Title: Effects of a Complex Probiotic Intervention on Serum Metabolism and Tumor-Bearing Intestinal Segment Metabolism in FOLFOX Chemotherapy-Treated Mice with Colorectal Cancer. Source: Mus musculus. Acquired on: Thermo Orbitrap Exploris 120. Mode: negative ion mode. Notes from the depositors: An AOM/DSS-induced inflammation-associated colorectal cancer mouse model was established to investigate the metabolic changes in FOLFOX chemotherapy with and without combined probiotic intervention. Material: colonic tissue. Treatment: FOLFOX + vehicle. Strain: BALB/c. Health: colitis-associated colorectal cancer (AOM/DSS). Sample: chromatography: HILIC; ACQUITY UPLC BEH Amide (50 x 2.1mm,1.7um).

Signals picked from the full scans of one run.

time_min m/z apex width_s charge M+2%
0.83 604.204 1.1e6 2 - -
0.83 100.012 4.3e5 23 - -
0.83 704.292 2.1e5 8 - -
0.83 254.219 1.8e5 24 - -
0.83 275.040 1.5e5 7 - -
0.83 956.601 1.4e5 3 - -
0.84 485.220 1.4e6 3 - -
0.84 383.045 1.3e6 13 - -
0.84 315.001 1.0e6 13 - -
0.84 381.029 7.5e5 15 - -
0.84 759.322 6.7e5 2 - -
0.84 290.944 6.4e5 14 - -
0.84 97.004 4.6e5 29 - -
0.84 321.081 4.2e5 14 - -
0.84 579.279 3.3e5 3 - -
0.84 668.301 3.3e5 11 - -
0.84 393.028 3.3e5 4 - -
0.84 596.304 3.1e5 5 - -
0.84 312.002 2.7e5 9 - -
0.84 339.037 2.5e5 16 - -
0.84 433.225 2.1e5 11 - -
0.84 305.011 1.9e5 10 - -
0.84 248.972 1.9e5 35 - -
0.84 164.035 1.8e5 7 - -
0.84 171.986 1.7e5 5 - -
0.84 330.012 1.7e5 7 - -
0.84 121.999 1.7e5 5 - -
0.84 610.243 1.7e5 16 - -
0.84 207.050 1.5e5 11 - -
0.84 560.268 1.4e5 3 - -
0.84 236.019 1.3e5 4 - -
0.84 270.944 1.3e5 7 - -
0.85 465.284 1.4e6 5 1 -
0.85 663.266 1.3e6 3 1 -
0.85 405.263 1.2e6 3 - -
0.85 389.057 7.4e5 5 - -
0.85 154.025 7.1e5 6 - -
0.85 198.028 6.0e5 7 - -
0.85 645.256 5.6e5 3 - -
0.85 331.053 4.0e5 12 - -
0.85 417.051 2.8e5 3 - -
0.85 561.252 2.7e5 11 - -
0.85 112.012 2.5e5 21 - -
0.85 386.032 2.2e5 15 - -
0.85 661.250 1.9e5 3 - -
0.85 113.991 1.7e5 21 - -
0.85 92.025 1.4e5 24 - -
0.85 177.990 1.4e5 13 - -
0.86 276.035 1.3e6 13 - -
0.86 282.008 5.6e5 6 - -
0.86 369.006 3.0e5 15 - -
0.86 297.982 2.5e5 5 - -
0.86 297.073 2.2e5 19 - -
0.86 433.025 2.0e5 3 - -
0.86 639.230 1.9e5 9 - -
0.87 497.287 9.1e5 17 - -
0.87 258.024 9.0e5 13 - -
0.87 183.015 5.9e5 18 - -
0.87 551.266 2.4e5 3 - -
0.87 166.014 1.8e5 17 - -
0.87 72.009 1.7e5 18 - -
0.87 114.056 1.4e5 19 - -
0.88 487.271 1.3e6 3 1 -
0.88 324.073 1.1e6 6 1 -
0.88 454.279 8.2e5 3 1 -
0.88 432.222 8.0e5 14 - -
0.88 451.304 7.6e5 5 1 -
0.88 257.077 6.9e5 5 - -
0.88 479.299 4.8e5 2 - -
0.88 353.232 4.4e5 3 - -
0.88 237.060 3.3e5 10 - -
0.88 329.232 3.1e5 11 - -
0.88 320.072 2.9e5 6 - -
0.88 204.066 2.5e5 10 - -
0.88 117.928 2.2e5 21 - -
0.88 307.066 2.1e5 13 - -
0.88 351.055 1.8e5 17 - -
0.88 96.009 1.8e5 19 - -
0.88 604.307 1.6e5 3 - -
0.88 281.050 1.4e5 5 - -
0.89 541.336 1.4e6 3 1 -
0.89 275.051 7.4e5 13 - -
0.89 473.287 6.5e5 4 - -
0.89 308.097 5.6e5 9 - -
0.89 587.282 5.1e5 3 - -
0.89 476.259 4.4e5 3 - -
0.89 492.235 4.3e5 3 - -
0.89 489.259 3.8e5 3 - -
0.89 291.071 3.7e5 5 - -
0.89 569.331 3.5e5 3 - -
0.89 349.057 2.3e5 9 - -
0.89 177.022 1.6e5 3 - -
0.89 149.027 1.6e5 4 - -
0.89 422.187 1.5e5 5 - -
0.91 485.276 1.4e6 17 - -
0.91 155.001 1.1e6 24 - -
0.91 575.267 1.0e6 4 1 -
0.91 574.285 9.8e5 4 - -
0.91 375.180 9.1e5 14 1 -
0.91 446.238 9.0e5 4 1 -
0.91 309.081 7.4e5 7 - -
0.91 557.258 6.6e5 4 1 -
0.91 533.295 3.5e5 7 - -
0.91 465.245 3.1e5 4 - -
0.91 147.066 2.6e5 9 - -
0.91 468.220 2.1e5 5 - -
0.91 481.220 2.1e5 4 - -
0.91 152.082 2.0e5 4 - -
0.91 288.011 1.7e5 17 - -
0.91 201.996 1.6e5 9 - -
0.91 267.107 1.4e5 7 - -
0.91 967.551 1.3e5 7 - -
0.92 554.313 1.0e6 25 - -
0.92 323.087 3.5e5 9 - -
0.92 271.074 2.8e5 4 - -
0.92 679.268 1.8e5 11 - -
0.92 197.012 1.6e5 7 - -
0.92 339.056 1.5e5 3 - -
0.92 383.623 1.4e5 7 - -
0.92 313.237 1.4e5 3 - -
0.93 196.985 2.4e5 15 - -
0.93 126.019 1.4e5 10 - -
0.93 190.050 1.3e5 9 - -
0.94 556.330 5.9e5 17 1 -
0.94 568.248 5.1e5 8 - -
0.94 584.222 3.9e5 9 - -
0.94 469.255 3.6e5 16 - -
0.94 273.028 3.0e5 7 - -
0.94 581.248 2.7e5 10 - -
0.94 156.066 2.5e5 24 - -
0.94 281.088 2.0e5 7 - -
0.94 527.266 1.5e5 8 - -
0.94 203.022 1.4e5 12 - -
0.94 158.988 1.4e5 9 - -
0.95 565.274 4.6e5 9 1 -
0.95 597.243 1.7e5 15 - -
0.95 119.016 1.4e5 9 - -
0.95 290.986 1.4e5 4 - -
0.96 307.083 5.8e5 7 - -
0.96 181.011 3.4e5 14 - -
0.96 144.030 2.5e5 23 - -
0.96 72.017 1.7e5 13 - -
0.96 199.959 1.6e5 8 - -
0.96 275.012 1.6e5 5 - -
0.96 601.408 1.6e5 14 - -
0.96 384.980 1.5e5 9 - -
0.96 577.372 1.4e5 15 - -
0.97 85.029 1.7e6 23 - -
0.97 202.071 1.2e6 5 1 -
0.97 263.077 1.1e6 7 2 -
0.97 175.024 6.2e5 17 - -
0.97 340.087 5.9e5 9 - -
0.97 84.009 4.5e5 15 - -
0.97 143.991 4.4e5 13 - -
0.97 366.132 2.5e5 8 - -
0.97 183.986 1.9e5 7 - -
0.97 270.985 1.6e5 11 - -
0.97 193.024 1.5e5 15 - -
0.97 199.021 1.5e5 6 - -
0.97 613.217 1.5e5 10 - -
0.97 263.040 1.4e5 9 - -
0.97 112.015 1.4e5 15 - -
0.97 257.986 1.4e5 4 - -
0.98 288.112 1.0e6 13 - -
0.98 323.061 6.4e5 9 - -
0.98 555.316 3.9e5 19 - -
0.98 265.066 3.6e5 5 - -
0.98 272.038 3.6e5 18 - -
0.98 255.011 3.4e5 10 - -
0.98 119.034 3.0e5 7 - -
0.98 159.029 2.8e5 11 - -
0.98 761.578 2.6e5 20 1 -
0.98 262.092 2.3e5 5 - -
0.98 376.087 1.9e5 4 - -
0.98 514.320 1.8e5 5 - -
0.98 416.181 1.6e5 11 - -
0.98 235.973 1.5e5 11 - -
0.98 159.965 1.5e5 11 - -
0.98 194.990 1.3e5 7 - -
0.98 431.300 1.3e5 4 - -
0.99 146.965 1.4e6 11 - -
0.99 217.002 9.7e5 15 - -
0.99 212.040 7.3e5 8 - -
0.99 162.939 5.0e5 11 - -
0.99 90.027 1.9e5 12 - -
0.99 384.631 1.9e5 11 - -
0.99 455.240 1.8e5 14 - -
0.99 142.050 1.6e5 11 - -
0.99 234.061 1.5e5 7 - -
0.99 180.029 1.4e5 10 - -
1.01 201.025 8.9e5 18 1 -
1.01 114.019 3.4e5 25 - -
1.02 289.616 3.8e5 9 2 -
1.02 295.608 3.2e5 9 - -
1.02 593.367 1.9e5 13 - -
1.02 294.600 1.5e5 5 - -
1.02 459.168 1.4e5 13 - -
1.03 311.222 5.5e5 8 1 -
1.03 469.225 4.3e5 11 1 -
1.03 413.056 2.7e5 13 - -
1.03 240.044 1.7e5 4 - -
1.03 180.016 1.7e5 9 - -
1.03 511.253 1.5e5 5 - -
1.04 553.226 6.3e5 4 1 -
1.04 116.972 5.9e5 4 - -
1.04 238.048 5.6e5 5 - -
1.04 535.216 2.6e5 3 - -
1.04 552.243 2.2e5 3 - -
1.04 118.969 2.1e5 3 - -
1.04 132.946 2.0e5 3 - -
1.04 541.229 1.5e5 3 - -
1.04 848.583 1.3e5 7 - -
1.05 135.920 7.2e5 4 - -
1.05 303.137 6.9e5 5 - -
1.05 197.042 6.4e5 3 - -
1.05 424.196 5.4e5 6 1 -
1.05 121.943 5.3e5 5 - -
1.05 576.228 3.7e5 13 1 -
1.05 209.948 3.2e5 5 - -
1.05 132.900 2.9e5 6 - -
1.05 137.917 2.8e5 3 - -
1.05 317.017 2.7e5 3 - -
1.05 244.022 2.6e5 4 - -
1.05 171.888 1.8e5 3 - -
1.05 570.226 1.7e5 4 - -
1.05 586.198 1.6e5 3 - -
1.05 572.220 1.5e5 3 - -
1.05 872.584 1.4e5 8 - -
1.05 776.555 1.3e5 10 - -
1.06 361.200 1.6e6 5 1 -
1.06 578.244 1.5e6 7 1 11
1.06 369.227 1.3e6 19 1 -
1.06 236.092 9.6e5 3 - -
1.06 226.983 7.8e5 5 - -
1.06 135.894 5.8e5 6 - -
1.06 96.922 5.3e5 19 - -
1.06 224.067 5.1e5 6 - -
1.06 321.094 4.8e5 5 - -
1.06 172.020 4.8e5 4 - -
1.06 397.177 4.8e5 5 1 35
1.06 822.565 4.7e5 6 1 26
1.06 243.027 3.9e5 4 - -
1.06 409.090 3.8e5 4 - -
1.06 600.225 3.8e5 7 - -
1.06 340.079 3.5e5 4 - -
1.06 616.200 3.2e5 5 - -
1.06 314.064 3.2e5 4 - -
1.06 245.006 2.9e5 6 - -
1.06 182.929 2.8e5 5 - -
1.06 454.279 2.5e5 3 - -
1.06 339.113 2.4e5 5 - -
1.06 228.980 2.3e5 6 - -
1.06 96.969 2.3e5 6 - -
1.06 182.949 2.0e5 3 - -
1.06 166.860 1.9e5 3 - -
1.06 229.064 1.9e5 7 - -
1.06 261.018 1.8e5 3 - -
1.06 168.857 1.7e5 3 - -
1.06 214.020 1.7e5 4 - -
1.06 258.054 1.7e5 5 - -
1.06 137.891 1.7e5 5 - -
1.06 261.053 1.6e5 3 - -
1.06 208.028 1.6e5 8 - -
1.06 411.087 1.5e5 3 - -
1.06 186.983 1.3e5 3 - -
1.06 488.089 1.3e5 3 - -
1.07 792.528 1.3e6 7 1 -
1.07 794.543 1.2e6 7 1 42
1.07 577.299 7.0e5 6 1 -
1.07 367.044 5.6e5 4 - -
1.07 737.534 4.8e5 5 1 -
1.07 768.529 4.1e5 7 1 32
1.07 112.895 4.1e5 5 - -
1.07 126.987 3.3e5 6 - -
1.07 842.543 2.3e5 7 - -
1.07 485.219 2.2e5 8 - -
1.07 441.239 2.2e5 4 - -
1.07 637.385 2.2e5 3 - -
1.07 329.189 2.2e5 5 - -
1.07 144.869 1.9e5 6 - -
1.07 868.559 1.7e5 9 - -
1.07 775.545 1.5e5 6 - -
1.07 726.541 1.5e5 4 - -
1.07 377.080 1.4e5 7 - -
1.08 816.529 9.6e5 7 - -
1.08 844.560 9.3e5 8 1 49
1.08 820.560 8.6e5 12 - -
1.08 818.540 5.3e5 11 - -
1.08 605.269 3.6e5 3 - -
1.08 840.528 3.1e5 5 - -
1.08 146.866 2.8e5 5 - -
1.08 303.082 1.5e5 5 - -
1.09 200.056 1.0e6 10 - -
1.09 110.024 2.8e5 12 - -
1.09 152.035 2.3e5 11 - -
1.09 370.062 1.8e5 8 - -
1.09 401.099 1.8e5 7 - -
1.09 162.842 1.3e5 3 - -
1.10 1049.019 2.6e5 5 - -
1.10 785.000 2.3e5 15 - -
1.10 523.107 2.1e5 3 - -
1.10 244.058 2.0e5 9 - -
1.10 515.990 1.6e5 5 - -
1.10 320.064 1.3e5 7 - -
1.12 195.975 6.2e5 9 - -
1.12 193.978 5.0e5 7 - -
1.12 72.943 4.9e5 15 - -
1.12 696.661 4.2e5 5 - -
1.12 980.676 4.1e5 14 - -
1.12 1054.010 3.7e5 7 1 52
1.12 197.972 3.1e5 8 - -
1.12 693.333 3.1e5 13 - -
1.12 978.015 2.6e5 13 - -
1.12 354.984 2.5e5 4 - -
1.12 97.965 2.4e5 6 - -
1.12 840.666 2.3e5 13 - -
1.12 871.342 2.0e5 12 - -
1.12 301.981 2.0e5 4 - -
1.12 875.335 1.8e5 6 - -
1.12 785.668 1.7e5 8 - -
1.12 517.988 1.7e5 5 - -
1.12 497.657 1.7e5 5 - -
1.12 676.330 1.6e5 5 - -
1.12 621.997 1.5e5 4 - -
1.12 998.011 1.5e5 4 - -
1.12 945.342 1.5e5 4 - -
1.12 1105.685 1.4e5 4 - -
1.12 123.949 1.3e5 4 - -
1.13 279.021 1.1e6 5 - -
1.13 836.006 8.5e5 8 1 91
1.13 140.975 7.6e5 15 - -
1.13 944.009 6.0e5 13 - -
1.13 1050.015 5.6e5 9 1 103
1.13 693.999 5.2e5 7 - -
1.13 840.000 4.6e5 6 - -
1.13 836.672 4.6e5 14 3 -
1.13 694.664 4.3e5 6 - -
1.13 695.996 3.5e5 14 - -
1.13 981.342 3.4e5 9 - -
1.13 979.345 3.3e5 14 - -
1.13 281.018 3.1e5 9 - -
1.13 873.340 2.9e5 6 - -
1.13 942.012 2.8e5 3 - -
1.13 947.005 2.8e5 7 - -
1.13 89.969 2.6e5 14 - -
1.13 697.328 2.6e5 17 - -
1.13 462.987 2.2e5 4 - -
1.13 330.479 2.1e5 4 - -
1.13 356.981 2.0e5 5 - -
1.13 1048.020 2.0e5 3 - -
1.13 802.002 2.0e5 3 - -
1.13 328.482 1.9e5 5 - -
1.13 944.675 1.8e5 7 - -
1.13 834.009 1.8e5 7 - -
1.13 834.675 1.8e5 6 3 -
1.13 464.985 1.8e5 3 - -
1.13 925.011 1.8e5 4 - -
1.13 499.654 1.8e5 7 - -
1.13 329.482 1.6e5 5 - -
1.13 841.330 1.5e5 5 - -
1.13 355.983 1.4e5 5 - -
1.13 409.985 1.3e5 5 - -
1.14 142.972 7.5e5 15 - -
1.14 838.669 4.8e5 9 3 -
1.14 980.010 4.5e5 13 - -
1.14 872.008 3.4e5 8 - -
1.14 144.969 2.9e5 13 - -
1.14 874.670 2.5e5 5 - -
1.14 978.681 2.4e5 8 - -
1.14 927.673 2.1e5 7 - -
1.14 498.988 2.0e5 13 - -
1.14 982.674 2.0e5 13 - -
1.14 800.670 1.9e5 13 - -
1.14 498.323 1.8e5 5 - -
1.14 500.320 1.6e5 3 - -
1.15 692.668 2.1e5 6 - -
1.15 801.337 1.6e5 3 - -
1.15 1018.675 1.4e5 12 - -
1.15 943.346 1.4e5 5 - -
1.16 70.946 5.7e5 16 - -
1.16 695.330 4.9e5 9 - -
1.16 87.972 3.9e5 8 - -
1.16 1015.347 2.9e5 14 - -
1.16 783.003 2.8e5 12 1 -
1.16 872.674 2.8e5 10 - -
1.16 1034.346 2.1e5 11 - -
1.16 1052.513 1.5e5 7 - -
1.16 125.946 1.4e5 4 - -
1.16 803.335 1.3e5 5 - -
1.16 657.998 1.3e5 4 - -
1.17 837.503 2.6e5 6 - -
1.17 1105.017 2.5e5 13 1 -
1.17 1014.014 2.2e5 13 - -
1.17 981.007 1.3e5 4 - -
1.18 1050.681 4.0e5 15 1 -
1.18 1014.681 2.8e5 13 - -
1.18 257.077 1.8e5 9 - -
1.18 1019.016 1.8e5 11 - -
1.18 870.676 1.4e5 9 - -
1.19 410.085 9.0e5 5 1 -
